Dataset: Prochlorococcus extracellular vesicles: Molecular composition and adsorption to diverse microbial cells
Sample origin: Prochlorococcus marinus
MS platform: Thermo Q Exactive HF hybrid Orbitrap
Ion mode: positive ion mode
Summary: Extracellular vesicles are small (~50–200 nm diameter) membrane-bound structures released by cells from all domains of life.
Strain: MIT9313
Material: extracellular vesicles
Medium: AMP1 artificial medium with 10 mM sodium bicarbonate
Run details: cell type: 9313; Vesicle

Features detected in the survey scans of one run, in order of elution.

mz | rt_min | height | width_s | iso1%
760.557 | 1.93 | 1.4e5 | 6 | 47
311.258 | 1.93 | 1.4e5 | 7 | -
521.457 | 1.93 | 1.1e5 | 7 | -
746.578 | 1.93 | 9.8e4 | 7 | -
739.472 | 1.93 | 8.6e4 | 6 | -
313.274 | 1.93 | 7.2e4 | 7 | -
744.562 | 1.93 | 6.7e4 | 7 | -
692.531 | 1.93 | 6.0e4 | 4 | -
290.884 | 1.93 | 5.4e4 | 19 | -
129.070 | 1.93 | 4.8e4 | 11 | -
376.259 | 1.94 | 5.4e5 | 6 | 23
285.242 | 1.94 | 5.3e5 | 7 | 17
348.202 | 1.94 | 2.3e5 | 5 | -
737.485 | 1.94 | 2.1e5 | 7 | 46
255.159 | 1.94 | 1.9e5 | 6 | -
732.526 | 1.94 | 1.5e5 | 6 | 38
353.157 | 1.94 | 1.1e5 | 6 | -
354.337 | 1.94 | 1.1e5 | 76 | -
272.186 | 1.94 | 1.0e5 | 6 | -
309.242 | 1.94 | 9.9e4 | 7 | -
519.441 | 1.94 | 6.9e4 | 5 | -
535.434 | 1.94 | 5.4e4 | 10 | -
332.186 | 1.94 | 4.7e4 | 98 | -
183.113 | 1.94 | 4.1e4 | 14 | -
310.926 | 1.94 | 3.9e4 | 6 | -
195.138 | 1.94 | 3.9e4 | 5 | -
304.176 | 1.96 | 4.7e5 | 6 | 14
309.131 | 1.96 | 2.2e5 | 7 | -
434.313 | 1.96 | 1.3e5 | 8 | -
398.242 | 1.96 | 1.0e5 | 8 | -
414.215 | 1.96 | 9.2e4 | 9 | -
96.922 | 1.96 | 4.2e4 | 15 | -
316.321 | 1.99 | 2.9e5 | 12 | 22
344.243 | 1.99 | 2.7e5 | 7 | -
264.145 | 1.99 | 5.2e4 | 4 | -
527.287 | 2.01 | 8.5e4 | 6 | -
432.238 | 2.01 | 7.5e4 | 24 | -
404.207 | 2.02 | 1.8e5 | 5 | -
387.180 | 2.02 | 1.8e5 | 5 | -
330.228 | 2.02 | 1.6e5 | 6 | -
215.093 | 2.02 | 1.5e5 | 14 | -
227.128 | 2.02 | 6.4e4 | 5 | -
216.086 | 2.02 | 5.7e4 | 10 | -
300.181 | 2.02 | 5.7e4 | 6 | -
264.159 | 2.02 | 4.1e4 | 4 | -
118.065 | 2.04 | 5.7e5 | 9 | 9
485.359 | 2.04 | 2.9e5 | 6 | 26
265.196 | 2.04 | 1.3e5 | 7 | -
231.116 | 2.04 | 7.9e4 | 40 | -
318.112 | 2.04 | 6.9e4 | 4 | -
315.178 | 2.04 | 4.9e4 | 4 | -
261.110 | 2.05 | 1.5e5 | 6 | -
180.138 | 2.05 | 4.1e4 | 8 | -
192.138 | 2.07 | 1.7e5 | 9 | -
292.202 | 2.07 | 1.2e5 | 6 | -
257.136 | 2.07 | 7.6e4 | 15 | -
163.076 | 2.07 | 7.4e4 | 19 | -
570.294 | 2.07 | 6.4e4 | 6 | -
280.176 | 2.09 | 3.0e5 | 6 | -
263.149 | 2.09 | 2.0e5 | 5 | -
253.105 | 2.09 | 1.7e5 | 6 | -
188.958 | 2.09 | 1.5e5 | 9 | -
190.957 | 2.09 | 1.4e5 | 10 | -
199.181 | 2.09 | 1.1e5 | 12 | -
169.123 | 2.09 | 8.3e4 | 10 | -
139.988 | 2.09 | 8.2e4 | 29 | -
178.986 | 2.09 | 7.1e4 | 35 | -
625.266 | 2.09 | 6.0e4 | 7 | -
109.102 | 2.09 | 4.8e4 | 29 | -
309.228 | 2.09 | 4.5e4 | 4 | -
200.968 | 2.09 | 4.2e4 | 15 | -
112.062 | 2.09 | 4.2e4 | 7 | -
360.202 | 2.10 | 4.2e5 | 8 | 16
113.060 | 2.10 | 4.0e5 | 7 | -
285.131 | 2.10 | 2.0e5 | 8 | -
214.984 | 2.10 | 8.9e4 | 18 | -
887.570 | 2.10 | 6.4e4 | 7 | -
156.991 | 2.10 | 5.8e4 | 52 | -
183.010 | 2.10 | 5.5e4 | 26 | -
208.021 | 2.10 | 5.1e4 | 17 | -
236.149 | 2.12 | 1.3e5 | 6 | -
219.123 | 2.12 | 1.2e5 | 6 | -
207.159 | 2.12 | 9.7e4 | 6 | -
187.127 | 2.12 | 5.7e4 | 12 | -
344.170 | 2.12 | 5.1e4 | 6 | -
269.035 | 2.12 | 3.9e4 | 13 | -
882.615 | 2.13 | 2.3e5 | 8 | 48
241.105 | 2.13 | 2.2e5 | 5 | -
229.141 | 2.13 | 8.0e4 | 12 | -
880.598 | 2.13 | 6.1e4 | 5 | -
419.170 | 2.13 | 6.1e4 | 8 | -
414.233 | 2.13 | 5.7e4 | 4 | -
271.152 | 2.13 | 4.7e4 | 23 | -
346.223 | 2.13 | 4.6e4 | 5 | -
253.128 | 2.13 | 4.5e4 | 4 | -
878.583 | 2.13 | 4.3e4 | 5 | -
131.082 | 2.13 | 4.2e4 | 18 | -
163.133 | 2.15 | 3.5e5 | 6 | -
225.197 | 2.15 | 1.2e5 | 31 | -
328.197 | 2.15 | 6.5e4 | 5 | -
